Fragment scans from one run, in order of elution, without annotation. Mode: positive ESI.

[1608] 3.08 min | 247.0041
peak_mz    rel_int
---------------------
62.0252    23
99.8566    27
104.9929   100
121.0167   31
121.9935   39
124.0871   86
140.0042   74
163.0201   47
164.0418   40
182.0254   39
182.0506   51
187.0571   28
205.0034   44
205.9877   88

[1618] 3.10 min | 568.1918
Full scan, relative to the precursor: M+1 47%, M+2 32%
peak_mz    rel_int
---------------------
50.6119    94
56.8075    76
59.3665    93
63.4335    81
65.1694    82
67.4966    83
68.8114    85
116.4475   92
295.8175   100

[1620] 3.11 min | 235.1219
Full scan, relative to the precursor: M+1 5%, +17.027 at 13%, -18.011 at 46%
peak_mz    rel_int
---------------------
50.4956    72
50.6116    67
51.4438    75
54.4801    64
54.9608    75
69.1995    80
74.5537    69
75.0422    77
77.7696    74
78.2954    81
79.1765    76
79.6335    76
82.4107    72
128.2413   96
194.4454   100
219.9131   85

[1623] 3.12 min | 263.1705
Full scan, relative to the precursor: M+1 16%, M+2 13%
peak_mz    rel_int
---------------------
101.0090   8
119.0191   97
137.0295   59
143.0302   3
143.0555   2
160.0457   3
161.0400   24
161.0658   100
178.0561   3
179.0519   15
179.0762   83
203.1130   6
221.1232   4

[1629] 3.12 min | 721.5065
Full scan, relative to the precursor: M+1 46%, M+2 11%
peak_mz    rel_int
---------------------
52.3074    74
58.4199    99
88.7819    97
197.9732   91
234.6644   97
290.4520   100

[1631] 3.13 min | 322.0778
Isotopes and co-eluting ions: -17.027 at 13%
peak_mz    rel_int
---------------------
52.4725    29
53.8731    25
61.1004    26
63.2855    27
91.3369    28
102.3005   29
110.0751   28
232.2528   32
299.0610   100

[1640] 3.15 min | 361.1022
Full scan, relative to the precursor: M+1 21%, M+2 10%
peak_mz    rel_int
---------------------
142.0250   17
258.9977   47
277.0082   100
324.1272   19

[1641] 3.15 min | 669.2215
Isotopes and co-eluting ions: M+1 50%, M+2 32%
peak_mz    rel_int
---------------------
59.0612    100
232.0542   47
356.7059   50
516.3516   57

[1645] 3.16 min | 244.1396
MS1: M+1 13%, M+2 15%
peak_mz    rel_int
---------------------
101.0090   7
119.0192   100
124.0246   2
137.0295   65
142.0350   62
143.0561   2
160.0455   29
161.0409   9
161.0659   83
179.0513   4
179.0764   75
184.0821   6
202.0938   2
203.1131   3

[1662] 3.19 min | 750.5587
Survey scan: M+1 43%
peak_mz    rel_int
---------------------
88.1127    100
89.9473    27
180.2193   26
192.0266   30
392.7364   25
455.9429   27
477.0630   30
544.4579   35
552.5482   28
599.6147   29

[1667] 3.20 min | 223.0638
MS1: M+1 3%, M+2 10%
peak_mz    rel_int
---------------------
63.8315    10
83.2253    12
92.1559    14
95.5251    11
99.3435    11
102.3103   10
109.6418   12
151.9811   11
181.3821   12
213.3405   12
223.0635   100

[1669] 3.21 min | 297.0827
peak_mz    rel_int
---------------------
53.0322    6
90.9153    9
91.0580    17
133.9336   8
225.0430   12
256.2635   23
256.3059   9
266.9991   12
281.0525   26
283.0307   100

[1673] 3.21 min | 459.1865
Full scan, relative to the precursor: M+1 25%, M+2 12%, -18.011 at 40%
peak_mz    rel_int
---------------------
182.8119   100
342.1215   65
412.0118   72
426.3189   71

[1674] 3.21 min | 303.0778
peak_mz    rel_int
---------------------
59.9990    63
181.2069   80
196.1366   77
217.0224   78
260.2563   96
261.0306   100
279.0073   92

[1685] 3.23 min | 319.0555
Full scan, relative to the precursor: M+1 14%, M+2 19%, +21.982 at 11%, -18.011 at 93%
peak_mz    rel_int
---------------------
50.7554    86
50.7931    72
53.9326    81
54.0944    90
65.4041    86
73.2644    82
135.9703   86
155.6407   89
221.0122   100

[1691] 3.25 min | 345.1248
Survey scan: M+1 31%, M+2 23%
peak_mz    rel_int
---------------------
216.0478   5
243.0192   7
261.0300   100
272.8675   5
285.1788   5
287.2242   6
302.9594   5
303.0524   7

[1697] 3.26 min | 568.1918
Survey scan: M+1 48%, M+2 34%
peak_mz    rel_int
---------------------
98.9815    79
237.1276   98
443.3302   100
470.7539   90

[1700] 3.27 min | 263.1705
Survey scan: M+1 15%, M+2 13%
peak_mz    rel_int
---------------------
101.0092   8
101.9504   3
119.0192   97
119.9608   3
137.0295   62
143.0314   3
143.0557   3
160.0448   2
161.0402   34
161.0658   100
179.0516   19
179.0762   80
203.1134   5

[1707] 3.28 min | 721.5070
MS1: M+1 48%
peak_mz    rel_int
---------------------
54.1127    34
56.6487    36
58.5790    42
59.0612    100
63.5425    38
66.6123    32
68.6993    40
83.1364    38
90.6634    42
125.6843   43
379.6401   55
645.0219   52

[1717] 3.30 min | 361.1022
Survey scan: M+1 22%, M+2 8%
peak_mz    rel_int
---------------------
51.8697    20
54.4164    19
71.7980    24
81.6428    25
84.4511    26
92.1609    26
98.3208    25
98.5643    23
105.7523   22
110.0991   26
220.5339   24
258.9971   61
277.0078   100

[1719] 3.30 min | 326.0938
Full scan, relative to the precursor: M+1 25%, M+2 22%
peak_mz    rel_int
---------------------
54.7249    17
60.3552    20
73.0235    19
89.0401    18
255.3746   22
261.0302   100

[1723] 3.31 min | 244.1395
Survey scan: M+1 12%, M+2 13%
peak_mz    rel_int
---------------------
101.0089   9
101.9504   3
106.8881   2
119.0192   100
137.0294   57
142.0349   57
152.9491   3
160.0453   28
161.0412   9
161.0659   81
179.0515   6
179.0763   71
184.0822   5
203.1115   2

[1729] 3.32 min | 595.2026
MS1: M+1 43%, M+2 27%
peak_mz    rel_int
---------------------
54.8766    70
73.5223    82
76.4612    99
104.9970   100
130.6209   91
196.1813   93

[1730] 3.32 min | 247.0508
peak_mz    rel_int
---------------------
104.9926   66
121.9934   33
124.0869   99
140.0039   77
145.0088   27
163.0204   42
164.0150   37
168.1459   27
182.0259   41
182.0516   41
205.0035   48
205.9876   100

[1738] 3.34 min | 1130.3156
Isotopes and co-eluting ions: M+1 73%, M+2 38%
peak_mz    rel_int
---------------------
90.9654    61
91.0579    100
167.0551   77
355.0683   78
484.0312   76
829.1034   85

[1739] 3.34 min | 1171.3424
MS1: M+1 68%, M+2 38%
peak_mz    rel_int
---------------------
195.9274   96
336.0586   90
438.5274   88
587.1151   93
942.6614   100

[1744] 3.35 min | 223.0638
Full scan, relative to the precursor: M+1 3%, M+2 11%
peak_mz    rel_int
---------------------
58.3450    9
58.4008    9
71.5482    9
78.9026    10
83.2207    10
89.1339    9
120.6329   10
154.5686   10
162.4269   10
207.0340   15
223.0639   100

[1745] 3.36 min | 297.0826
peak_mz    rel_int
---------------------
56.0174    6
73.0476    7
91.0577    14
110.9133   7
225.0433   10
256.2635   33
266.8017   8
266.9974   11
281.0506   25
283.0302   100

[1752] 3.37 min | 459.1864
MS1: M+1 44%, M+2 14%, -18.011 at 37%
peak_mz    rel_int
---------------------
54.0675    58
69.0566    64
118.9476   73
142.0011   75
321.9859   74
417.1769   100

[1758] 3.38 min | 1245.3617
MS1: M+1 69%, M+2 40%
peak_mz    rel_int
---------------------
127.0094   86
465.8346   89
544.8771   100
947.0384   86

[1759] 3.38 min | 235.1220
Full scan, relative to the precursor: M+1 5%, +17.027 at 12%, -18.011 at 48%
peak_mz    rel_int
---------------------
52.6656    67
54.3616    67
58.7126    75
84.5627    70
95.6647    72
181.7697   100

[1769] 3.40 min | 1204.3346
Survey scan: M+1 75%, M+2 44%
peak_mz    rel_int
---------------------
167.0558   82
225.0437   63
239.0949   100
299.0604   77
341.7923   54
452.8215   62
507.0317   73

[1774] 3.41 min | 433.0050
peak_mz    rel_int
---------------------
104.9928   100
147.9203   45
174.1978   44
176.2006   49
186.9959   72
200.2321   42
293.1990   49

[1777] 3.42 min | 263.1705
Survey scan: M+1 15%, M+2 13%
peak_mz    rel_int
---------------------
101.0091   11
101.9504   4
109.0088   3
119.0192   96
137.0295   61
143.0566   4
161.0399   30
161.0657   100
178.0558   3
179.0514   19
179.0762   84
192.0500   3
203.1123   4
221.1232   3

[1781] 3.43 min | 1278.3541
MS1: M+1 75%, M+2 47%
peak_mz    rel_int
---------------------
91.0575    84
219.0445   68
299.0639   91
353.9927   71
355.0689   77
359.0268   100
793.8845   83
874.8535   76
973.3669   71

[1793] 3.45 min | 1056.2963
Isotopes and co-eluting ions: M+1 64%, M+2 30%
peak_mz    rel_int
---------------------
73.6866    78
155.3920   80
529.1051   100

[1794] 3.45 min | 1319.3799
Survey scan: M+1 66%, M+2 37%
peak_mz    rel_int
---------------------
93.8814    56
183.9024   56
245.0970   100
291.8745   73
539.0419   89
543.6663   70
912.3628   82

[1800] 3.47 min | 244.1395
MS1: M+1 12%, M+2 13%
peak_mz    rel_int
---------------------
74.0043    3
75.8858    3
101.0091   11
119.0191   100
119.9606   3
137.0295   67
142.0350   56
160.0454   31
161.0429   7
161.0659   77
169.0793   3
179.0527   5
179.0763   75
184.0828   9

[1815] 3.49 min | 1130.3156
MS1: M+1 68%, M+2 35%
peak_mz    rel_int
---------------------
104.0425   79
152.0810   85
400.1595   72
436.1067   74
455.7769   85
552.8881   100
899.9045   88

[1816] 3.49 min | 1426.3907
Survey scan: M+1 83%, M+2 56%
peak_mz    rel_int
---------------------
106.9568   56
404.6887   66
567.6334   69
668.8602   86
1055.2327  75
1169.7911  100

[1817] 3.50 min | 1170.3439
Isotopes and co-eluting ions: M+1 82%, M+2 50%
peak_mz    rel_int
---------------------
89.4987    99
92.1548    98
155.0842   90
272.2752   95
389.4111   100

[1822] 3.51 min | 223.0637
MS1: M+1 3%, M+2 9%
peak_mz    rel_int
---------------------
116.8940   15
131.8430   16
134.8699   17
138.9428   15
138.9896   15
207.0334   44
223.0634   100

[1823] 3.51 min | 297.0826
peak_mz    rel_int
---------------------
63.0232    9
91.0580    24
114.0668   9
174.0056   10
212.0015   10
225.0418   16
256.2639   59
266.9988   14
281.0518   20
283.0300   100

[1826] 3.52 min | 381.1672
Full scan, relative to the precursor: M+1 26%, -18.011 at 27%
peak_mz    rel_int
---------------------
106.0021   56
290.6884   59
375.9601   62
381.1640   100

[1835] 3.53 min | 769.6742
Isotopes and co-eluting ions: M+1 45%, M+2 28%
peak_mz    rel_int
---------------------
175.0216   75
177.8107   92
241.1659   76
358.3143   79
543.8384   92
719.4134   100

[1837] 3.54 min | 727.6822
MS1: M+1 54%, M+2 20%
peak_mz    rel_int
---------------------
85.0634    46
171.0136   100
378.9526   57
433.2223   68
636.4672   71

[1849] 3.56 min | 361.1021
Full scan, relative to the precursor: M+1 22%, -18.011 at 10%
peak_mz    rel_int
---------------------
52.0206    33
179.0069   45
235.9440   43
277.0082   100

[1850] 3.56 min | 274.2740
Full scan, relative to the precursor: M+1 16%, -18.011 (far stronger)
peak_mz    rel_int
---------------------
50.7892    20
55.2070    22
82.3088    23
145.3622   26
212.9640   32
274.2745   100

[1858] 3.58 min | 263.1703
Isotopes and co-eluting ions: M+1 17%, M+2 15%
peak_mz    rel_int
---------------------
101.0089   8
114.8578   4
119.0191   100
137.0295   65
160.0459   4
161.0399   40
161.0656   92
179.0514   20
179.0761   89
202.8508   4
248.8413   4

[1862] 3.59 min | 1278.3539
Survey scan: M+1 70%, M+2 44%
peak_mz    rel_int
---------------------
121.1416   78
352.8837   74
376.7021   89
544.0958   87
565.0054   100
626.6224   87

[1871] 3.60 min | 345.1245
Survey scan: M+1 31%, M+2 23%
peak_mz    rel_int
---------------------
51.3460    16
55.2398    16
64.4763    16
67.4108    17
74.9813    18
99.3519    18
103.7524   17
137.1932   17
177.5312   19
261.0293   100
285.2985   31

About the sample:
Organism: Homo sapiens
Instrument: Thermo Scientific Q Exactive Orbitrap
This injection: material: cerebrospinal fluid; time: run-in end (before transplantation); treatment: intracerebroventricular transplantation of allogeneic neural stem cells; clinical group: secondary progressive multiple sclerosis; method: lipidomics positive mode; time group: REND
Study: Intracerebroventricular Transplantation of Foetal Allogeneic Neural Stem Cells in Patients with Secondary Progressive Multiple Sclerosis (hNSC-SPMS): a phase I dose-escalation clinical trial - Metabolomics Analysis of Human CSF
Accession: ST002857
